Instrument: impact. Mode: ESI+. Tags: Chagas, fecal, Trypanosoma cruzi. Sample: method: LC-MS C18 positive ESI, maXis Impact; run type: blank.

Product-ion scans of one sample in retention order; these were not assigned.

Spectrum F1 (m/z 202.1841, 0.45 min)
mass  Int. [%]
72.9429  4.3
85.0695  6.3
90.9509  4.2
102.0965  28.4
120.9608  6.3
123.1192  6.8
128.9551  5.1
138.9675  7.9
140.9645  16.8
150.9578  8.1
156.9792  20.9
158.9757  39.2
174.9888  47.5
176.9848  100.0
177.9868  5.3
184.9745  15.7
194.9948  38.0
202.1857  10.1

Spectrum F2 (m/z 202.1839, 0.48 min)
mass  Int. [%]
85.0692  5.1
102.0968  21.6
114.9748  6.3
138.9685  5.3
140.9636  8.7
146.9653  5.2
153.9597  4.7
156.9779  10.9
158.9736  24.7
168.9693  5.2
174.9897  53.8
176.9842  100.0
177.9816  4.3
178.9829  7.3
184.9715  9.3
194.9948  39.7
199.9981  4.1
202.1812  9.6

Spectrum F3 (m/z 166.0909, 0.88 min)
mass  Int. [%]
84.9645  100.0
95.0524  4.5
102.9754  19.3
103.0570  14.5
105.0493  5.3
120.0840  15.7
120.9844  11.3
124.9781  10.2
133.9835  27.3
136.9499  4.2
142.9884  24.4
143.9871  4.3

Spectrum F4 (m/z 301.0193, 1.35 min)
mass  Int. [%]
107.0648  11.3
108.0715  17.5
159.0837  3.7
169.0676  5.7
170.0719  4.6
185.0867  46.7
186.0938  100.0
187.0952  11.2
204.0365  15.6
206.0331  4.8
212.9256  6.1
219.0466  12.3
221.0632  59.6
222.0682  3.7
223.0603  12.4
230.9332  9.1
231.9325  3.4
245.8981  3.0
248.9436  13.2
261.9117  6.6
263.9059  7.3
266.9532  8.1

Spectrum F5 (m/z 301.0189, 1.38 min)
mass  Int. [%]
107.0646  12.3
108.0727  22.0
168.0604  3.1
169.0670  3.9
170.0751  4.3
185.0857  43.1
186.0935  100.0
187.0956  8.6
194.9122  5.1
204.0347  12.7
206.0330  4.5
212.9231  6.4
219.0466  5.0
221.0620  45.8
222.0648  6.2
223.0583  14.2
230.9332  11.8
248.9446  14.4
261.9157  3.2
263.9077  9.8
266.9521  9.8
269.9221  3.8

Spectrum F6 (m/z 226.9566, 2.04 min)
mass  Int. [%]
113.9687  6.5
136.9573  6.1
138.9677  15.9
152.9596  5.8
156.9800  24.9
174.9887  100.0
184.9730  62.7
185.9706  6.1
189.0104  5.4
200.9485  7.6
202.9874  5.2
203.9395  7.5

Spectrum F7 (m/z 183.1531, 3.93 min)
mass  Int. [%]
72.0859  100.0
97.9714  3.6
113.9666  5.4
120.9606  2.7
131.9756  2.1
133.9830  5.7
138.9683  5.0
140.9613  3.8
142.9890  4.8
156.9764  5.7
158.9715  3.6
174.9888  14.7
176.9831  15.7

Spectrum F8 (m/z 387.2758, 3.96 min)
mass  Int. [%]
176.0307  2.8
178.1259  17.0
205.1351  100.0
206.1376  13.0
223.1493  3.1
232.9361  2.3
300.9020  2.3
318.9061  5.0
336.9191  8.2
338.9081  2.5
346.8950  5.7
364.9119  4.9

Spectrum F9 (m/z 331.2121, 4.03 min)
mass  Int. [%]
252.9214  3.4
260.9218  5.0
269.9247  6.4
272.8992  4.6
329.1974  17.1
331.2125  100.0

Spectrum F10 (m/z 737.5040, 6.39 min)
mass  Int. [%]
737.5042  100.0

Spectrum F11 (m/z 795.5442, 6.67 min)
mass  Int. [%]
795.4276  4.8
795.5473  100.0

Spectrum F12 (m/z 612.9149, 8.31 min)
mass  Int. [%]
117.0938  8.5
612.9172  100.0

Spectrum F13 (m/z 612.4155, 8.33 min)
mass  Int. [%]
612.4154  100.0

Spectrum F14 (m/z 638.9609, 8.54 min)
mass  Int. [%]
117.0943  100.0
175.1364  83.9
233.1816  43.9
313.2022  46.7
322.8704  43.9

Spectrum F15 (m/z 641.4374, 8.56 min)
mass  Int. [%]
117.0960  4.9
641.4362  100.0

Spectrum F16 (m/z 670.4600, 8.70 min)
mass  Int. [%]
117.0974  5.4
670.4573  100.0

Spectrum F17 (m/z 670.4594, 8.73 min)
mass  Int. [%]
117.0969  5.2
175.1372  3.9
186.1290  4.7
670.4575  100.0

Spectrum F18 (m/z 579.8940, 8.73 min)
mass  Int. [%]
87.0459  100.0
400.8422  76.5
559.3669  74.8
576.8824  77.4

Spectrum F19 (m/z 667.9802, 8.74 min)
mass  Int. [%]
117.0947  100.0
175.1360  95.6
313.2088  65.7

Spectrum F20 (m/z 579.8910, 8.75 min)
mass  Int. [%]
87.0493  100.0
203.1333  24.1
422.8235  22.6
559.3610  33.9

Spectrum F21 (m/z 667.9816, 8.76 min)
mass  Int. [%]
117.0951  100.0
186.1267  88.5

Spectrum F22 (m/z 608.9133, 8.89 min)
mass  Int. [%]
87.0479  100.0
184.8972  17.1
588.3871  35.9
588.8916  29.7
589.3998  16.5

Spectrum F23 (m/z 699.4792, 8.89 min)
mass  Int. [%]
117.0942  4.4
175.1385  5.6
233.1766  3.7
699.4818  100.0

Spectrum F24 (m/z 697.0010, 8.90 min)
mass  Int. [%]
175.1338  100.0

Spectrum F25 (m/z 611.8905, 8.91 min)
mass  Int. [%]
87.0487  19.1
417.2500  7.1
522.7521  3.9
588.3906  9.4
588.8928  12.9
611.8948  100.0

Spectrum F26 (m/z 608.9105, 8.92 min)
mass  Int. [%]
87.0490  100.0
203.1337  26.2
341.1970  21.8
475.2893  26.0
588.3909  66.7
588.8849  29.7

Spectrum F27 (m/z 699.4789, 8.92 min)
mass  Int. [%]
117.0954  9.6
175.1379  4.6
186.1251  3.9
699.4786  100.0

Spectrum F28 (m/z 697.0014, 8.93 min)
mass  Int. [%]
117.0945  100.0
175.1372  78.8
233.1770  43.0
621.4282  45.2

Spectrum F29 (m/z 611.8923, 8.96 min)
mass  Int. [%]
87.0476  29.0
444.7817  7.5
588.3932  8.8
588.8942  9.2
611.8902  100.0

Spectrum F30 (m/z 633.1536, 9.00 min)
mass  Int. [%]
87.0492  4.3
223.0691  11.3
224.0654  4.5
225.0634  6.8
285.0070  5.5
286.0116  4.7
287.0065  5.9
299.0709  10.8
300.0674  8.8
301.0634  5.9
354.0818  5.1
355.0753  14.0
356.0711  9.4
357.0732  19.8
358.0655  5.3
372.1005  4.7
373.1021  4.0
374.1019  6.1
520.7969  5.8
631.3948  5.4
633.1492  100.0

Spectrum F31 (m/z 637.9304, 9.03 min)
mass  Int. [%]
87.0475  48.0
359.2034  10.9
390.8610  11.4
617.4069  22.0
634.1568  18.5
635.1475  100.0
636.1473  56.7

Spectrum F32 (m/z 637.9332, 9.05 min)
mass  Int. [%]
87.0487  100.0
203.1259  16.6
261.1685  12.7
417.2451  12.5
617.4032  26.7
618.4271  15.3
635.1498  62.7
636.1437  43.3

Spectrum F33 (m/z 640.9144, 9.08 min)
mass  Int. [%]
87.0487  26.2
203.1299  4.9
322.8678  4.6
460.8121  4.9
591.3639  4.1
617.4041  12.9
617.9048  8.4
640.9126  100.0

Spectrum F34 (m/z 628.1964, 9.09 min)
mass  Int. [%]
91.0617  9.5
157.1276  5.1
223.0674  44.1
224.0676  9.8
225.0458  23.9
267.0033  7.3
281.0544  10.1
285.0130  27.5
287.0152  9.7
299.0634  54.1
300.0651  13.6
355.0729  100.0
356.0729  37.1
357.0694  17.4
359.0341  19.1
360.0325  9.7
371.1067  8.1
372.1054  13.6
373.1024  8.3
429.0938  6.7
520.7719  5.3

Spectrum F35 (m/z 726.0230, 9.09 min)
mass  Int. [%]
117.0956  60.6
175.1379  100.0
233.1823  35.2

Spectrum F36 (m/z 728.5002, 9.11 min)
mass  Int. [%]
87.0488  4.0
117.0949  10.5
157.1092  2.7
175.1371  7.3
176.1420  3.0
186.1295  4.3
233.1785  2.8
331.2136  2.6
728.5009  100.0

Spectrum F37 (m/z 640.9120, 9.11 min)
mass  Int. [%]
87.0482  25.1
460.8135  5.5
462.8192  4.3
528.8044  5.9
533.3292  4.7
617.4175  10.4
640.9128  100.0

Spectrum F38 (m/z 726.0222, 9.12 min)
mass  Int. [%]
117.0942  46.9
157.1241  28.0
175.1360  100.0
233.1806  35.5
487.3236  29.8
679.4526  28.0

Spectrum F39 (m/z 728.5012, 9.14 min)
mass  Int. [%]
87.0504  4.1
117.0955  10.2
175.1370  6.4
186.1280  7.9
233.1802  4.6
389.2505  2.9
679.4549  4.7
728.5005  100.0

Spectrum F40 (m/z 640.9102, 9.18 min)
mass  Int. [%]
87.0503  15.0
528.7974  5.6
617.4074  12.6
617.8923  5.4
640.9130  100.0

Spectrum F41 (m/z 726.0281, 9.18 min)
mass  Int. [%]
117.0926  66.5
175.1369  71.3
233.1802  100.0

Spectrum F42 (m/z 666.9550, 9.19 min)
mass  Int. [%]
87.0489  100.0
117.0959  11.6
203.1314  16.8
646.4263  13.0
646.9162  8.3

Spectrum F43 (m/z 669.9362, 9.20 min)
mass  Int. [%]
87.0473  19.4
203.1357  4.4
204.1432  3.4
261.1728  7.0
646.4357  5.5
647.4326  4.6
669.9347  100.0

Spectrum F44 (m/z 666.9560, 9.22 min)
mass  Int. [%]
87.0488  100.0
88.0525  10.7
117.0958  17.6
175.1384  11.0
203.1308  19.8
233.1822  11.9
341.1978  10.9
417.2514  11.8
646.4321  27.4
646.9295  25.7

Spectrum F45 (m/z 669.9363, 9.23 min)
mass  Int. [%]
87.0485  25.7
203.1328  7.0
261.1744  2.8
341.1981  3.1
475.2870  3.0
646.4286  10.8
646.9349  7.0
669.9329  100.0

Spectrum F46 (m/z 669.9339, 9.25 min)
mass  Int. [%]
87.0487  24.4
145.0902  3.8
203.1312  3.8
261.1733  2.6
341.1965  2.9
417.2539  5.6
475.2832  3.0
646.4283  7.5
649.4124  3.2
669.9354  100.0

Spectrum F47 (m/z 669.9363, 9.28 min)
mass  Int. [%]
87.0481  32.4
145.0910  3.5
203.1306  3.8
336.0702  4.5
417.2512  4.2
475.2895  3.5
632.4326  4.7
646.4286  11.2
669.9338  100.0

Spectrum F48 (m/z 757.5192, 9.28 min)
mass  Int. [%]
87.0491  3.7
115.0819  3.2
117.0938  9.8
175.1358  5.4
186.1273  6.7
291.2162  2.7
598.7037  2.9
757.5204  100.0

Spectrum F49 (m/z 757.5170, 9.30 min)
mass  Int. [%]
81.0363  3.0
87.0481  4.9
99.0858  2.6
117.0945  14.2
157.1096  5.6
175.1360  11.5
389.2523  3.7
699.6846  2.6
757.5223  100.0

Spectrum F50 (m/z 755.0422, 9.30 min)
mass  Int. [%]
117.0942  79.4
175.1367  100.0
186.1295  27.7
233.1776  71.6
505.3342  36.2
563.3710  29.1
752.4860  28.7
753.5412  28.7

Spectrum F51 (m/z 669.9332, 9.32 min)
mass  Int. [%]
87.0493  34.7
203.1313  5.8
332.1080  5.4
475.2910  4.8
646.4230  9.7
646.9329  9.6
669.9316  100.0

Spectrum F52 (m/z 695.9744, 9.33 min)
mass  Int. [%]
87.0489  100.0
117.0969  15.0
203.1316  24.1
233.1782  12.0
261.1743  14.3
496.3255  11.9
675.4516  13.0
675.9563  19.3
676.4477  14.0

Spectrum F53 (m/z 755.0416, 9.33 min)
mass  Int. [%]
99.0848  46.0
115.0761  35.3
117.0964  100.0
175.1400  95.2
233.1806  61.9
354.0902  44.8

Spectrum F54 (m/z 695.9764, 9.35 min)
mass  Int. [%]
81.0354  8.2
87.0481  100.0
88.0510  12.4
117.0947  14.4
203.1305  30.3
261.1727  7.5
341.1936  10.5
675.4422  22.7
675.9610  24.9
676.4594  12.4

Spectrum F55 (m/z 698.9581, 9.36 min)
mass  Int. [%]
87.0485  22.1
203.1316  6.4
341.1919  2.5
371.2438  2.0
417.2446  2.1
649.4160  2.6
675.4482  4.7
675.9525  4.8
698.9543  100.0

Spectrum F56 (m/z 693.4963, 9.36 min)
mass  Int. [%]
87.0485  100.0
117.0954  15.5
145.0916  19.2
203.1320  34.9
261.1713  15.7
354.0670  8.4
533.3351  11.0
649.4109  9.7
690.4680  12.0
691.4662  24.1

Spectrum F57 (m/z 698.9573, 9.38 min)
mass  Int. [%]
87.0484  30.6
88.0531  3.2
200.1247  2.0
203.1304  5.7
261.1730  2.8
341.1968  2.4
359.2177  2.0
417.2517  3.4
533.3249  2.0
675.4462  8.1
675.9510  3.9
676.4581  2.6
698.9526  100.0

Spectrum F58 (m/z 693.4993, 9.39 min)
mass  Int. [%]
87.0484  100.0
117.0966  19.0
175.1399  7.1
200.1275  16.4
203.1326  20.7
261.1753  12.0
475.2813  8.1
515.3257  7.5
582.7109  14.0
675.4479  7.4
690.4668  10.3
691.4557  19.6

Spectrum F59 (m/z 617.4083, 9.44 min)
mass  Int. [%]
87.0485  8.8
157.1262  6.1
487.3335  5.4
504.7432  6.4
594.4079  11.4
594.9044  7.9
615.5787  8.7
617.4109  100.0

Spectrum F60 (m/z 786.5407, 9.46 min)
mass  Int. [%]
87.0485  2.3
99.0853  2.8
117.0933  10.6
157.1097  3.5
175.1344  5.8
215.1486  2.8
233.1760  6.3
313.2029  3.2
563.3793  4.1
603.4211  2.4
782.8688  3.5
783.1910  4.0
783.5244  3.3
783.8692  2.7
786.5425  100.0
